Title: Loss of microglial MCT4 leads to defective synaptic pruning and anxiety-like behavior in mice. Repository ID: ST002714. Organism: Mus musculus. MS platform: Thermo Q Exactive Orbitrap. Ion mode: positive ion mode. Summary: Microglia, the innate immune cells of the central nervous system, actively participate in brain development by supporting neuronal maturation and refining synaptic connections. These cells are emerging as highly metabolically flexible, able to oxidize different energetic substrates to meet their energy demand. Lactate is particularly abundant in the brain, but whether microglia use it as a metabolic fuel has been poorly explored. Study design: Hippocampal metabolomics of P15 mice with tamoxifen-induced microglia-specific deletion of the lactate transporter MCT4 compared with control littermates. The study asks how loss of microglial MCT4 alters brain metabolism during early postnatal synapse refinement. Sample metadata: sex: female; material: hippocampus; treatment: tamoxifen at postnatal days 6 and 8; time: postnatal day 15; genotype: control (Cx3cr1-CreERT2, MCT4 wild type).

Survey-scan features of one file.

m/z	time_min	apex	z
110.020	2.50	7.7e4	-
342.337	2.50	4.6e3	-
667.607	2.50	2.0e3	-
194.118	2.50	1.9e3	-
84.057	2.51	1.9e4	-
174.128	2.51	2.9e3	-
769.594	2.51	2.6e3	-
81.988	2.51	2.5e3	-
502.293	2.52	3.0e4	1
111.020	2.53	2.0e4	-
429.271	2.53	2.5e3	-
379.300	2.53	2.2e3	-
78.502	2.53	2.2e3	-
74.071	2.54	2.3e4	-
556.442	2.54	3.6e3	-
105.042	2.55	1.9e5	-
280.264	2.55	1.8e5	1
530.288	2.55	3.3e4	1
86.097	2.55	1.8e4	-
83.058	2.55	1.6e4	-
110.522	2.55	1.1e4	-
512.417	2.55	5.6e3	-
768.590	2.55	4.9e3	-
433.266	2.55	3.0e3	-
420.764	2.55	2.0e3	-
732.555	2.56	4.4e5	1
810.601	2.56	2.9e5	1
808.586	2.56	2.6e5	1
758.570	2.56	1.9e5	1
786.602	2.56	1.5e5	1
526.293	2.56	1.1e5	1
84.508	2.56	7.7e4	-
834.602	2.56	7.5e4	1
86.951	2.56	4.0e4	-
729.591	2.56	3.4e4	1
81.393	2.56	2.4e4	-
87.062	2.56	1.9e4	-
804.553	2.56	1.9e4	1
854.571	2.56	1.9e4	-
799.545	2.56	1.7e4	1
746.606	2.56	1.5e4	-
736.577	2.56	1.5e4	1
184.074	2.56	1.4e4	-
838.632	2.56	1.3e4	-
90.065	2.56	1.3e4	-
89.841	2.56	1.3e4	-
796.586	2.56	1.1e4	-
754.537	2.56	1.1e4	-
84.284	2.56	1.0e4	-
81.505	2.56	9.3e3	-
848.558	2.56	8.6e3	-
84.731	2.56	7.7e3	-
830.568	2.56	7.5e3	-
780.552	2.56	7.5e3	-
87.399	2.56	7.3e3	-
807.574	2.56	7.3e3	-
846.542	2.56	6.9e3	-
771.514	2.56	6.0e3	-
144.976	2.56	5.9e3	-
756.552	2.56	5.8e3	-
145.980	2.56	5.3e3	-
824.558	2.56	5.1e3	-
850.558	2.56	4.7e3	-
81.392	2.56	4.7e3	-
866.528	2.56	4.3e3	-
419.750	2.56	4.0e3	-
184.069	2.56	3.8e3	-
125.000	2.56	3.7e3	-
87.174	2.56	2.7e3	-
388.228	2.56	2.4e3	-
773.530	2.56	2.4e3	-
795.611	2.56	2.3e3	1
195.640	2.56	2.1e3	-
706.539	2.57	8.0e4	1
242.248	2.57	2.5e4	-
86.949	2.57	9.0e3	-
856.578	2.57	4.3e3	-
747.574	2.57	4.2e3	-
336.326	2.57	4.2e3	-
792.590	2.57	3.5e3	-
92.732	2.57	3.4e3	-
799.039	2.57	3.3e3	-
87.510	2.57	3.2e3	-
720.554	2.57	3.2e3	-
766.574	2.57	2.7e3	-
837.548	2.57	2.1e3	-
285.279	2.57	2.0e3	-
397.347	2.57	8.3e3	1
354.319	2.57	3.6e3	-
862.631	2.57	2.3e3	-
704.580	2.57	2.2e3	-
305.248	2.59	1.8e4	1
381.330	2.59	1.9e3	-
134.045	2.59	1.9e3	-
124.087	2.60	9.3e4	-
223.989	2.60	3.2e4	-
76.039	2.60	2.5e4	-
806.569	2.60	1.1e4	-
760.514	2.60	8.6e3	1
84.618	2.60	6.6e3	-
176.056	2.60	5.8e3	-
833.588	2.60	5.8e3	-
352.322	2.60	4.7e3	-
101.068	2.60	3.2e3	-
847.545	2.60	3.1e3	-
107.070	2.60	3.1e3	-
426.823	2.60	2.3e3	-
354.286	2.60	2.2e3	-
728.559	2.60	2.2e3	-
111.522	2.60	2.1e3	-
148.061	2.60	2.1e3	-
105.042	2.61	2.4e5	-
84.064	2.61	1.4e5	-
104.107	2.61	4.5e4	-
79.990	2.61	2.5e4	-
86.097	2.61	2.4e4	-
122.925	2.61	2.3e4	-
84.057	2.61	2.1e4	-
90.977	2.61	1.8e4	-
73.029	2.61	1.2e4	-
163.133	2.61	1.2e4	1
106.951	2.61	1.0e4	-
110.522	2.61	9.0e3	-
228.232	2.61	8.4e3	-
732.608	2.61	7.6e3	-
108.081	2.61	4.3e3	-
81.988	2.61	3.2e3	-
524.372	2.61	3.2e3	-
861.619	2.61	2.1e3	-
302.306	2.61	2.1e3	-
114.066	2.62	5.6e4	1
74.071	2.62	3.2e4	-
89.507	2.62	7.9e3	-
109.522	2.62	5.1e3	-
91.006	2.62	2.6e3	-
138.058	2.62	2.1e3	-
256.264	2.63	3.3e4	-
137.046	2.63	9.0e3	-
797.589	2.63	6.1e3	1
760.528	2.63	4.8e3	-
780.590	2.63	3.9e3	-
757.558	2.63	3.6e3	-
783.071	2.63	3.6e3	-
132.048	2.63	2.8e3	-
776.550	2.63	2.7e3	-
397.325	2.63	2.4e3	-
90.055	2.63	1.9e3	-
84.619	2.63	3.1e4	-
731.606	2.63	1.4e4	-
300.290	2.63	9.9e3	-
210.128	2.63	9.4e3	-
746.570	2.63	8.7e3	-
81.617	2.63	5.3e3	-
842.566	2.63	3.9e3	-
333.300	2.63	3.4e3	-
730.540	2.63	2.7e3	-
101.068	2.63	2.6e3	-
184.112	2.63	2.5e3	-
81.729	2.63	2.4e3	-
414.254	2.63	2.2e3	-
85.169	2.63	2.0e3	-
268.264	2.64	8.6e4	1
419.752	2.64	3.0e3	2
502.293	2.65	7.6e4	1
124.087	2.65	5.5e4	-
406.748	2.65	3.3e3	-
429.270	2.65	2.9e3	-
84.058	2.67	1.7e4	-
326.306	2.67	7.6e3	-
256.152	2.68	2.6e3	-
728.522	2.68	2.5e3	-
556.304	2.68	3.0e3	-
793.594	2.68	2.4e3	-
843.572	2.68	2.2e3	-
84.064	2.69	8.0e4	-
178.991	2.69	4.2e3	-
83.058	2.70	1.5e4	-
764.598	2.70	6.3e3	-
81.617	2.70	5.4e3	-
719.579	2.70	4.1e3	-
87.510	2.70	3.5e3	-
85.281	2.70	2.8e3	-
87.174	2.70	2.6e3	-
452.278	2.70	2.5e3	-
494.810	2.70	2.5e3	-
199.015	2.70	2.3e3	-
791.626	2.70	2.2e3	-
132.056	2.70	2.1e3	-
498.416	2.70	2.0e3	-
564.536	2.71	3.3e4	1
90.065	2.71	1.1e4	-
546.525	2.71	5.4e3	1
78.503	2.71	3.5e3	-
466.330	2.71	3.3e3	-
82.279	2.71	3.0e3	-
84.945	2.71	2.9e3	-
384.348	2.71	2.3e3	-
90.507	2.71	2.0e3	-
778.575	2.72	3.4e3	-
120.026	2.72	2.6e3	-
745.593	2.72	2.5e3	-
221.994	2.72	2.2e3	-
602.491	2.72	2.1e3	-
104.107	2.73	5.3e4	-
84.057	2.73	2.2e4	-
173.079	2.73	5.8e3	-
85.281	2.73	3.1e3	-
227.010	2.73	1.9e3	-
105.042	2.74	3.7e5	1
110.020	2.74	9.6e4	-
74.071	2.74	4.6e4	-
79.990	2.74	4.4e4	-
122.925	2.74	3.6e4	-
86.097	2.74	2.9e4	-
90.977	2.74	2.7e4	-
274.873	2.74	1.1e4	-
258.900	2.74	9.0e3	-
242.926	2.74	7.5e3	-
190.912	2.74	7.1e3	-
206.886	2.74	6.8e3	-
144.988	2.74	5.1e3	-
132.003	2.74	4.8e3	-
174.938	2.74	4.1e3	-
132.033	2.74	3.6e3	-
115.070	2.74	3.6e3	-
849.559	2.74	3.5e3	-
106.039	2.74	3.3e3	-
394.875	2.74	3.3e3	-
528.309	2.74	3.2e3	-
369.352	2.74	3.2e3	-
189.053	2.74	3.1e3	-
326.887	2.74	3.0e3	-
101.074	2.74	2.8e3	-
101.068	2.74	2.7e3	-
594.377	2.74	2.6e3	-
426.823	2.74	2.6e3	-
478.836	2.74	2.5e3	-
87.835	2.74	2.2e3	-
152.057	2.74	2.1e3	-
84.619	2.74	2.6e4	-
112.018	2.74	9.5e3	-
81.617	2.74	4.3e3	-
824.557	2.74	3.9e3	-
78.503	2.74	3.2e3	-
815.635	2.74	2.7e3	-
410.733	2.74	2.4e3	-
111.519	2.75	3.2e4	-
338.342	2.75	1.0e4	-
832.584	2.75	8.9e3	-
356.353	2.75	7.4e3	-
112.021	2.75	4.2e3	-
132.035	2.75	2.5e3	-
98.071	2.75	2.3e3	-
87.622	2.75	1.9e3	-
496.340	2.76	1.9e5	1
766.539	2.76	1.5e5	-
153.139	2.76	7.8e4	-
114.066	2.76	7.6e4	-
735.574	2.76	5.1e4	-
798.542	2.76	3.3e4	1
86.951	2.76	2.9e4	-
103.955	2.76	2.4e4	-
840.555	2.76	2.0e4	1
820.526	2.76	1.6e4	-
105.954	2.76	1.1e4	-
792.547	2.76	1.1e4	-
90.065	2.76	1.1e4	-
760.643	2.76	8.8e3	-
848.558	2.76	7.8e3	-
747.610	2.76	7.6e3	1
85.169	2.76	7.2e3	-
790.621	2.76	7.0e3	-
87.399	2.76	6.9e3	-
424.343	2.76	6.0e3	-
342.337	2.76	5.7e3	-
796.528	2.76	5.3e3	-
84.945	2.76	4.9e3	-
771.514	2.76	4.8e3	-
89.953	2.76	4.5e3	-
761.661	2.76	4.2e3	-
847.545	2.76	4.2e3	-
132.048	2.76	4.1e3	-
84.395	2.76	3.9e3	-
534.296	2.76	3.8e3	-
224.989	2.76	3.8e3	-
882.502	2.76	3.5e3	-
155.155	2.76	3.4e3	-
410.849	2.76	3.4e3	-
771.575	2.76	3.1e3	2
92.732	2.76	3.1e3	-
786.505	2.76	3.0e3	-
760.677	2.76	3.0e3	-
840.640	2.76	2.9e3	-
87.174	2.76	2.6e3	-
478.329	2.76	2.3e3	-
804.494	2.76	2.3e3	-
178.159	2.76	2.2e3	-
179.064	2.76	2.2e3	-
667.606	2.76	2.0e3	-
745.558	2.76	2.0e3	-
740.523	2.77	6.7e4	1
765.527	2.77	5.0e4	-
768.546	2.77	1.8e4	1
145.980	2.77	6.6e3	-
359.241	2.77	4.6e3	-
703.576	2.77	4.6e3	-
147.978	2.77	3.6e3	-
82.279	2.77	3.2e3	-
744.590	2.78	4.1e3	-
781.557	2.78	2.8e3	-
131.035	2.78	2.7e3	-
84.058	2.79	2.3e4	-
256.264	2.80	1.6e5	1
297.290	2.80	1.1e4	-
518.322	2.80	4.5e3	-
767.542	2.80	6.8e4	-
610.185	2.80	2.1e4	-
611.186	2.80	1.6e4	1
799.545	2.80	1.3e4	-
85.169	2.80	5.9e3	-
83.168	2.80	3.8e3	-
85.281	2.80	3.3e3	-
342.861	2.80	3.0e3	-
478.293	2.80	3.0e3	-
165.983	2.80	2.3e3	-
775.605	2.80	1.9e3	-
199.015	2.81	2.3e3	-
146.981	2.82	3.2e5	-
74.071	2.82	6.1e4	-
265.253	2.82	4.5e4	1
106.951	2.82	1.3e4	-
70.568	2.82	9.6e3	-
190.912	2.82	6.1e3	-
152.022	2.82	5.4e3	-
124.923	2.82	5.4e3	-
108.081	2.82	4.6e3	-
88.112	2.82	4.3e3	-
84.911	2.82	3.8e3	-
72.044	2.82	3.5e3	-
81.988	2.82	3.5e3	-
142.123	2.82	3.0e3	-
65.019	2.82	2.6e3	-
148.061	2.82	2.6e3	-
395.368	2.82	2.3e3	-
631.114	2.82	2.2e3	-
114.055	2.83	2.4e3	-
111.020	2.84	1.4e4	-
90.176	2.84	3.2e3	-
783.069	2.84	2.6e3	-
111.520	2.85	1.5e4	-
267.269	2.85	6.7e3	-
83.280	2.85	2.0e3	-
110.522	2.86	5.7e3	-
528.309	2.86	4.0e3	-
83.168	2.86	6.2e3	-
89.507	2.86	5.3e3	-
92.731	2.86	2.0e3	-
74.071	2.87	1.9e4	-
558.319	2.87	9.1e3	1
718.575	2.87	7.6e3	-
755.540	2.87	5.2e3	-
156.042	2.87	4.4e3	-
847.545	2.87	3.4e3	-
849.559	2.87	2.8e3	-
737.580	2.87	2.4e3	-
819.573	2.87	2.3e3	-
401.727	2.87	2.1e3	-
744.494	2.87	2.1e3	-
496.322	2.87	2.0e3	-
81.729	2.87	1.9e3	-
146.981	2.88	3.0e5	-
153.139	2.88	8.1e4	-
790.539	2.88	6.5e4	1
84.508	2.88	5.3e4	-
86.097	2.88	1.9e4	-
89.841	2.88	6.9e3	-
81.505	2.88	5.8e3	-
84.731	2.88	5.7e3	-
84.945	2.88	4.7e3	-
105.111	2.88	4.3e3	-
242.926	2.88	4.2e3	-
769.594	2.88	2.8e3	-
85.281	2.88	2.7e3	-
92.732	2.88	2.2e3	-
748.529	2.89	1.4e5	1
764.523	2.89	1.0e5	-
69.045	2.89	7.7e4	-
110.020	2.89	6.4e4	-
74.097	2.89	1.6e4	-
762.509	2.89	9.3e3	1
136.062	2.89	7.6e3	-
166.098	2.89	6.5e3	-
84.284	2.89	6.5e3	-
796.527	2.89	5.8e3	-
226.180	2.89	5.3e3	-
308.295	2.89	5.2e3	-
81.617	2.89	4.3e3	-
90.177	2.89	3.9e3	-
120.056	2.89	3.9e3	-
89.953	2.89	3.8e3	-
